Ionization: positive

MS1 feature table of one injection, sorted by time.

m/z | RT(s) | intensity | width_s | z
185.986 | 4 | 1.4e1 | 4 | -
114.077 | 5 | 1.1e1 | 4 | -
102.092 | 8 | 1.7e1 | 13 | -
114.974 | 9 | 1.3e1 | 4 | -
117.939 | 10 | 1.3e1 | 3 | -
142.969 | 10 | 1.7e1 | 5 | -
139.967 | 11 | 1.4e1 | 4 | -
143.961 | 11 | 1.8e1 | 10 | -
159.965 | 16 | 1.5e1 | 4 | -
130.973 | 17 | 2.3e1 | 4 | -
128.953 | 18 | 2.3e1 | 11 | -
130.967 | 19 | 2.9e1 | 10 | -
139.968 | 19 | 1.3e1 | 7 | -
158.963 | 20 | 4.9e1 | 4 | -
143.964 | 22 | 2.2e1 | 9 | -
102.090 | 22 | 1.4e1 | 5 | -
155.007 | 26 | 2.5e1 | 9 | -
158.967 | 29 | 4.4e1 | 10 | -
102.093 | 35 | 1.6e1 | 12 | -
142.965 | 35 | 1.4e1 | 10 | -
185.980 | 36 | 1.4e1 | 2 | -
135.945 | 36 | 1.1e1 | 6 | -
201.012 | 36 | 1.1e1 | 5 | -
186.960 | 37 | 1.6e1 | 8 | -
155.002 | 38 | 1.7e1 | 4 | -
158.964 | 39 | 4.0e1 | 5 | -
146.166 | 41 | 4.2e1 | 4 | -
674.831 | 42 | 5.8e1 | 3 | -
584.898 | 42 | 4.7e1 | 4 | -
682.839 | 42 | 4.4e1 | 3 | -
445.838 | 42 | 3.7e1 | 3 | -
481.854 | 42 | 3.6e1 | 3 | -
812.851 | 42 | 2.0e1 | 3 | -
958.770 | 42 | 1.8e1 | 2 | -
156.016 | 42 | 1.6e1 | 3 | -
148.054 | 42 | 1.5e1 | 3 | -
637.828 | 42 | 1.5e1 | 3 | -
1041.787 | 42 | 1.3e1 | 3 | -
557.865 | 43 | 6.1e1 | 4 | -
100.026 | 43 | 5.9e1 | 6 | -
242.006 | 43 | 5.4e1 | 3 | -
756.846 | 43 | 5.4e1 | 3 | -
123.042 | 43 | 4.9e1 | 4 | -
215.917 | 43 | 4.7e1 | 3 | -
189.100 | 43 | 4.7e1 | 4 | -
785.816 | 43 | 4.1e1 | 3 | -
583.892 | 43 | 3.9e1 | 2 | -
753.861 | 43 | 3.9e1 | 3 | -
482.855 | 43 | 3.9e1 | 2 | -
728.859 | 43 | 3.7e1 | 3 | -
451.899 | 43 | 3.7e1 | 4 | -
400.938 | 43 | 3.2e1 | 2 | -
222.912 | 43 | 2.6e1 | 3 | -
149.957 | 43 | 2.5e1 | 4 | -
897.805 | 43 | 2.5e1 | 3 | -
153.037 | 43 | 2.5e1 | 3 | -
103.558 | 43 | 1.7e1 | 4 | -
1012.772 | 43 | 1.2e1 | 3 | -
755.853 | 43 | 5.5e1 | 4 | -
110.263 | 43 | 4.3e1 | 3 | -
443.875 | 43 | 4.0e1 | 3 | -
271.954 | 43 | 3.9e1 | 4 | -
265.935 | 43 | 3.2e1 | 4 | -
787.805 | 43 | 2.6e1 | 4 | -
115.991 | 43 | 2.5e1 | 4 | -
840.841 | 43 | 2.1e1 | 3 | -
113.964 | 43 | 1.8e1 | 3 | -
857.813 | 43 | 1.7e1 | 3 | -
816.784 | 43 | 1.7e1 | 2 | -
131.041 | 44 | 6.1e1 | 4 | -
386.922 | 44 | 6.0e1 | 4 | -
171.071 | 44 | 4.0e1 | 3 | -
263.937 | 44 | 3.9e1 | 3 | -
110.317 | 44 | 3.1e1 | 3 | -
185.961 | 44 | 2.9e1 | 4 | -
568.865 | 44 | 2.4e1 | 4 | -
874.785 | 44 | 1.5e1 | 3 | -
147.053 | 44 | 6.4e1 | 4 | -
470.915 | 44 | 3.2e1 | 4 | -
105.965 | 45 | 1.7e1 | 4 | -
133.061 | 50 | 4.9e1 | 4 | -
304.153 | 50 | 3.5e1 | 4 | -
608.811 | 51 | 3.3e1 | 4 | -
252.979 | 51 | 5.7e1 | 3 | -
203.054 | 52 | 4.5e1 | 4 | -
217.019 | 52 | 1.8e1 | 3 | -
221.032 | 52 | 3.3e1 | 4 | -
176.894 | 53 | 2.2e1 | 3 | -
679.211 | 55 | 5.1e1 | 2 | -
686.251 | 55 | 4.9e1 | 2 | -
308.092 | 55 | 3.4e1 | 3 | -
187.110 | 55 | 3.2e1 | 4 | -
677.181 | 56 | 6.4e1 | 2 | -
1032.312 | 56 | 5.9e1 | 2 | -
112.050 | 56 | 5.7e1 | 2 | -
366.118 | 56 | 4.5e1 | 7 | -
645.177 | 56 | 4.3e1 | 3 | -
475.181 | 56 | 3.8e1 | 3 | -
189.038 | 56 | 3.5e1 | 4 | -
451.053 | 56 | 3.4e1 | 3 | -
708.227 | 56 | 3.2e1 | 3 | -
106.051 | 56 | 1.8e1 | 7 | -
337.092 | 56 | 6.3e1 | 3 | -
1067.320 | 56 | 4.2e1 | 2 | -
304.162 | 56 | 2.9e1 | 6 | -
134.046 | 57 | 6.2e1 | 4 | -
738.163 | 57 | 6.1e1 | 5 | -
739.155 | 57 | 5.0e1 | 4 | -
576.099 | 57 | 4.4e1 | 4 | -
836.140 | 57 | 3.1e1 | 5 | -
184.078 | 57 | 2.3e1 | 4 | -
1202.242 | 57 | 4.2e1 | 2 | -
1239.207 | 58 | 3.1e1 | 4 | -
518.002 | 58 | 2.3e1 | 4 | -
227.019 | 59 | 5.4e1 | 2 | -
138.058 | 59 | 3.7e1 | 5 | -
141.016 | 59 | 1.7e1 | 3 | -
519.012 | 59 | 4.1e1 | 5 | -
625.074 | 59 | 2.8e1 | 3 | -
143.037 | 59 | 2.5e1 | 8 | -
607.103 | 59 | 2.3e1 | 3 | -
499.116 | 60 | 2.5e1 | 4 | -
455.014 | 60 | 1.8e1 | 7 | -
363.008 | 60 | 1.7e1 | 4 | -
531.055 | 60 | 1.5e1 | 6 | -
279.044 | 61 | 3.5e1 | 6 | -
123.049 | 61 | 2.2e1 | 3 | -
490.188 | 62 | 4.7e1 | 6 | -
396.044 | 62 | 3.5e1 | 15 | -
897.078 | 62 | 2.1e1 | 6 | -
501.024 | 62 | 1.9e1 | 4 | -
874.085 | 62 | 1.6e1 | 5 | -
105.111 | 62 | 1.2e1 | 9 | -
475.187 | 62 | 1.1e1 | 6 | -
495.025 | 62 | 2.9e1 | 5 | -
145.053 | 62 | 2.0e1 | 7 | -
448.166 | 62 | 1.7e1 | 3 | -
776.126 | 63 | 2.2e1 | 4 | -
133.058 | 63 | 2.0e1 | 3 | -
707.224 | 63 | 1.2e1 | 4 | -
396.036 | 64 | 4.4e1 | 5 | -
230.995 | 64 | 3.7e1 | 9 | -
275.996 | 64 | 3.4e1 | 11 | -
487.030 | 64 | 1.5e1 | 4 | -
509.047 | 64 | 1.3e1 | 3 | -
494.017 | 65 | 1.7e1 | 6 | -
133.063 | 65 | 1.6e1 | 3 | -
189.040 | 66 | 3.2e1 | 8 | -
165.060 | 66 | 2.5e1 | 6 | -
174.887 | 66 | 1.4e1 | 5 | -
476.177 | 66 | 1.3e1 | 4 | -
393.997 | 67 | 1.6e1 | 4 | -
210.949 | 67 | 1.4e1 | 3 | -
265.019 | 67 | 3.8e1 | 7 | -
138.059 | 68 | 1.2e1 | 8 | -
276.119 | 69 | 1.6e1 | 3 | -
365.109 | 70 | 3.0e1 | 10 | -
189.044 | 70 | 2.4e1 | 7 | -
305.140 | 71 | 1.4e1 | 7 | -
361.994 | 71 | 1.4e1 | 4 | -
139.043 | 71 | 1.6e1 | 3 | -
145.051 | 71 | 1.1e1 | 4 | -
543.129 | 72 | 3.6e1 | 6 | -
147.080 | 73 | 4.4e1 | 4 | -
102.096 | 74 | 1.2e1 | 5 | -
230.993 | 74 | 3.3e1 | 8 | -
157.015 | 74 | 3.0e1 | 11 | -
589.075 | 75 | 1.9e1 | 4 | -
113.970 | 75 | 2.1e1 | 6 | -
111.014 | 75 | 1.3e1 | 5 | -
259.966 | 76 | 1.5e1 | 6 | -
158.963 | 76 | 1.5e1 | 3 | -
277.107 | 77 | 5.0e1 | 3 | -
157.018 | 77 | 3.3e1 | 4 | -
139.007 | 77 | 2.7e1 | 9 | -
147.027 | 77 | 1.2e1 | 3 | -
247.051 | 77 | 2.2e1 | 3 | -
215.017 | 77 | 1.6e1 | 7 | -
514.136 | 78 | 5.0e1 | 3 | -
363.023 | 78 | 1.4e1 | 6 | -
276.002 | 78 | 1.3e1 | 6 | -
405.980 | 78 | 1.3e1 | 9 | -
115.039 | 79 | 2.8e1 | 8 | -
152.060 | 79 | 6.1e1 | 4 | -
219.100 | 79 | 5.4e1 | 3 | -
101.027 | 79 | 1.4e1 | 7 | -
356.157 | 80 | 5.3e1 | 3 | -
386.034 | 80 | 2.7e1 | 4 | -
115.043 | 80 | 2.3e1 | 6 | -
459.206 | 80 | 1.3e1 | 3 | -
102.093 | 80 | 1.2e1 | 4 | -
124.044 | 80 | 4.1e1 | 3 | -
175.114 | 80 | 1.2e1 | 7 | -
145.053 | 81 | 1.2e1 | 4 | -
152.056 | 83 | 1.6e1 | 8 | -
141.963 | 83 | 4.2e1 | 12 | -
123.048 | 84 | 5.5e1 | 12 | -
277.037 | 84 | 5.6e1 | 10 | -
175.027 | 85 | 1.6e1 | 3 | -
182.080 | 85 | 1.4e1 | 5 | -
141.022 | 85 | 1.2e1 | 3 | -
113.965 | 85 | 2.3e1 | 11 | -
151.058 | 85 | 1.4e1 | 4 | -
466.013 | 86 | 1.5e1 | 3 | -
307.032 | 86 | 1.4e1 | 4 | -
464.991 | 86 | 1.3e1 | 6 | -
104.106 | 87 | 2.9e1 | 4 | -
287.981 | 88 | 1.7e1 | 5 | -
281.978 | 88 | 1.2e1 | 3 | -
125.026 | 89 | 6.2e1 | 3 | -
187.030 | 89 | 4.5e1 | 3 | -
461.977 | 89 | 4.2e1 | 3 | -
244.993 | 89 | 3.6e1 | 4 | -
134.044 | 89 | 1.8e1 | 3 | -
222.065 | 89 | 6.2e1 | 4 | -
189.043 | 89 | 2.7e1 | 7 | -
182.086 | 89 | 1.5e1 | 5 | -
435.990 | 89 | 1.5e1 | 3 | -
175.031 | 90 | 3.9e1 | 5 | -
187.111 | 90 | 3.2e1 | 3 | -
391.984 | 90 | 3.0e1 | 6 | -
193.036 | 90 | 2.0e1 | 3 | -
435.984 | 90 | 1.7e1 | 4 | -
544.139 | 90 | 5.1e1 | 3 | -
589.071 | 90 | 1.9e1 | 4 | -
440.002 | 91 | 5.3e1 | 3 | -
215.019 | 91 | 4.4e1 | 4 | -
442.990 | 91 | 3.6e1 | 4 | -
111.008 | 91 | 5.2e1 | 4 | 1
102.095 | 91 | 1.4e1 | 12 | -
169.017 | 92 | 3.7e1 | 3 | -
188.089 | 92 | 1.8e1 | 4 | -
158.968 | 93 | 1.7e1 | 2 | -
128.957 | 94 | 1.5e1 | 7 | -
143.039 | 94 | 1.4e1 | 5 | -
104.112 | 95 | 2.5e1 | 8 | -
104.108 | 95 | 2.3e1 | 7 | -
153.043 | 95 | 1.4e1 | 5 | -
256.132 | 96 | 3.3e1 | 3 | -
114.077 | 96 | 1.1e1 | 13 | -
170.086 | 97 | 2.5e1 | 4 | -
124.051 | 97 | 2.3e1 | 3 | -
148.058 | 98 | 1.8e1 | 4 | -
102.092 | 98 | 1.4e1 | 4 | -
524.196 | 99 | 1.5e1 | 6 | -
113.966 | 100 | 2.5e1 | 14 | -
158.967 | 100 | 2.4e1 | 6 | -
124.051 | 102 | 2.5e1 | 7 | -
166.062 | 103 | 4.3e1 | 6 | -
130.972 | 104 | 1.3e1 | 8 | -
121.066 | 105 | 2.1e1 | 5 | -
155.005 | 105 | 1.7e1 | 7 | -
643.166 | 106 | 4.6e1 | 3 | -
128.954 | 106 | 2.0e1 | 2 | -
104.107 | 106 | 1.6e1 | 12 | -
158.966 | 106 | 2.1e1 | 11 | -
130.968 | 107 | 2.0e1 | 5 | -
515.127 | 107 | 1.2e1 | 5 | -
130.051 | 108 | 5.2e1 | 5 | -
385.085 | 108 | 3.6e1 | 2 | -
538.137 | 108 | 3.8e1 | 5 | -
539.131 | 108 | 1.4e1 | 4 | -
308.099 | 108 | 1.4e1 | 3 | -
816.282 | 109 | 4.3e1 | 2 | -
205.040 | 110 | 1.8e1 | 5 | -
213.125 | 111 | 1.6e1 | 5 | -
130.972 | 111 | 1.4e1 | 5 | -
148.053 | 111 | 1.3e1 | 3 | -
524.199 | 112 | 3.8e1 | 6 | -
667.078 | 112 | 2.8e1 | 3 | -
830.294 | 112 | 2.0e1 | 3 | -
471.048 | 112 | 1.8e1 | 4 | -
119.051 | 112 | 5.0e1 | 5 | -
189.957 | 112 | 2.6e1 | 4 | -
275.568 | 112 | 2.2e1 | 4 | -
594.174 | 112 | 1.7e1 | 5 | -
213.983 | 113 | 3.0e1 | 5 | -
152.059 | 113 | 5.7e1 | 3 | -
241.155 | 113 | 5.2e1 | 4 | -
219.054 | 113 | 2.1e1 | 4 | -
449.214 | 114 | 1.2e1 | 6 | -
113.967 | 114 | 3.6e1 | 14 | -
290.132 | 114 | 2.0e1 | 4 | -
170.048 | 115 | 6.0e1 | 4 | -
189.129 | 115 | 2.6e1 | 3 | -
246.152 | 115 | 1.1e1 | 3 | -
169.017 | 116 | 4.1e1 | 6 | -
130.057 | 116 | 1.5e1 | 3 | -
252.076 | 116 | 2.5e1 | 2 | -
462.257 | 117 | 3.2e1 | 3 | -
668.085 | 117 | 1.1e1 | 3 | -
247.135 | 118 | 4.1e1 | 3 | -
219.138 | 118 | 3.4e1 | 5 | -
121.068 | 118 | 3.0e1 | 3 | -
916.307 | 119 | 1.4e1 | 3 | -
219.134 | 119 | 5.7e1 | 3 | -
130.963 | 120 | 1.8e1 | 5 | -
307.085 | 120 | 1.7e1 | 4 | -
116.074 | 121 | 3.5e1 | 5 | -
258.151 | 121 | 3.4e1 | 3 | -
193.132 | 121 | 1.7e1 | 6 | -
288.206 | 122 | 2.5e1 | 5 | -
385.264 | 122 | 3.3e1 | 3 | -
276.164 | 122 | 1.9e1 | 5 | -
158.965 | 124 | 3.2e1 | 11 | -
113.965 | 125 | 4.2e1 | 7 | -
155.003 | 125 | 2.4e1 | 9 | -
184.069 | 126 | 3.0e1 | 5 | -
221.094 | 126 | 2.2e1 | 3 | -
186.963 | 126 | 1.3e1 | 6 | -
241.159 | 126 | 3.0e1 | 10 | -
246.149 | 126 | 2.9e1 | 3 | -
316.154 | 126 | 1.8e1 | 3 | -
102.095 | 127 | 2.0e1 | 8 | -
158.963 | 128 | 3.6e1 | 5 | -
158.967 | 129 | 4.4e1 | 5 | -
130.967 | 129 | 2.2e1 | 4 | -
574.137 | 130 | 2.4e1 | 4 | -
145.051 | 130 | 1.6e1 | 2 | -
158.004 | 130 | 1.5e1 | 3 | -
464.078 | 130 | 1.2e1 | 6 | -
128.956 | 131 | 2.7e1 | 10 | -
568.142 | 131 | 4.9e1 | 3 | -
102.093 | 131 | 2.0e1 | 12 | -
130.971 | 132 | 2.1e1 | 12 | -
152.061 | 132 | 1.5e1 | 4 | -
268.107 | 133 | 1.7e1 | 4 | -
150.057 | 133 | 1.6e1 | 4 | -
269.113 | 134 | 5.5e1 | 2 | -
306.044 | 135 | 1.8e1 | 4 | -
279.107 | 135 | 1.5e1 | 2 | -
310.181 | 135 | 1.3e1 | 4 | -
351.110 | 136 | 4.6e1 | 4 | -
335.139 | 136 | 3.4e1 | 3 | -
538.141 | 137 | 5.5e1 | 3 | -
347.200 | 137 | 1.5e1 | 4 | -
158.966 | 138 | 4.3e1 | 4 | -
141.055 | 138 | 2.0e1 | 5 | -
356.026 | 139 | 2.3e1 | 4 | -
109.029 | 139 | 1.8e1 | 4 | -
286.148 | 140 | 5.1e1 | 3 | -
155.006 | 140 | 2.1e1 | 8 | -
128.951 | 140 | 3.0e1 | 5 | -
155.003 | 140 | 1.8e1 | 3 | -
284.139 | 140 | 1.3e1 | 4 | -
275.116 | 142 | 2.1e1 | 5 | -
132.100 | 142 | 1.2e1 | 3 | -
318.175 | 143 | 4.8e1 | 4 | -
179.052 | 144 | 4.4e1 | 8 | -
459.220 | 144 | 1.8e1 | 5 | -
162.026 | 144 | 1.5e1 | 8 | -
158.964 | 145 | 4.6e1 | 16 | -
121.087 | 145 | 2.3e1 | 3 | -
336.051 | 145 | 1.5e1 | 3 | -
328.200 | 145 | 4.6e1 | 3 | -
102.092 | 145 | 2.0e1 | 5 | -
128.952 | 146 | 2.0e1 | 4 | -
151.044 | 146 | 1.5e1 | 3 | -
169.053 | 146 | 4.4e1 | 3 | -
130.970 | 146 | 2.5e1 | 15 | -
281.118 | 147 | 2.8e1 | 3 | -
361.190 | 147 | 1.6e1 | 3 | -
138.055 | 147 | 1.5e1 | 4 | -
120.086 | 147 | 1.3e1 | 4 | -
185.991 | 147 | 1.2e1 | 7 | -
390.203 | 147 | 1.7e1 | 4 | -
111.020 | 147 | 1.5e1 | 10 | -
343.203 | 148 | 1.2e1 | 2 | -
113.966 | 148 | 4.7e1 | 22 | -
155.004 | 149 | 2.6e1 | 16 | -
332.181 | 149 | 1.6e1 | 3 | -
286.178 | 150 | 3.3e1 | 4 | -
114.970 | 151 | 1.3e1 | 9 | -
182.978 | 152 | 1.1e1 | 3 | -
103.056 | 152 | 6.2e1 | 3 | -
107.051 | 152 | 4.4e1 | 3 | -
322.217 | 152 | 2.4e1 | 3 | -
389.215 | 153 | 2.0e1 | 4 | -
137.064 | 154 | 2.7e1 | 4 | -
746.373 | 154 | 1.6e1 | 4 | -
348.181 | 155 | 2.7e1 | 2 | 1
288.203 | 155 | 1.6e1 | 5 | -
113.968 | 155 | 4.7e1 | 11 | -
374.203 | 155 | 1.5e1 | 3 | -
745.374 | 156 | 4.2e1 | 7 | 1
128.958 | 156 | 2.8e1 | 3 | -
158.009 | 157 | 1.2e1 | 4 | -
228.136 | 157 | 1.6e1 | 2 | -
370.005 | 158 | 5.6e1 | 4 | -
382.172 | 159 | 3.9e1 | 3 | -
195.128 | 159 | 3.4e1 | 3 | -
217.108 | 159 | 1.6e1 | 3 | -
260.156 | 159 | 1.4e1 | 5 | -
186.957 | 161 | 2.1e1 | 7 | -
233.154 | 161 | 2.8e1 | 4 | -
422.167 | 162 | 4.9e1 | 3 | -
274.046 | 162 | 1.1e1 | 3 | -
158.012 | 163 | 1.4e1 | 7 | -
304.199 | 163 | 1.4e1 | 4 | -
201.127 | 163 | 3.5e1 | 4 | -
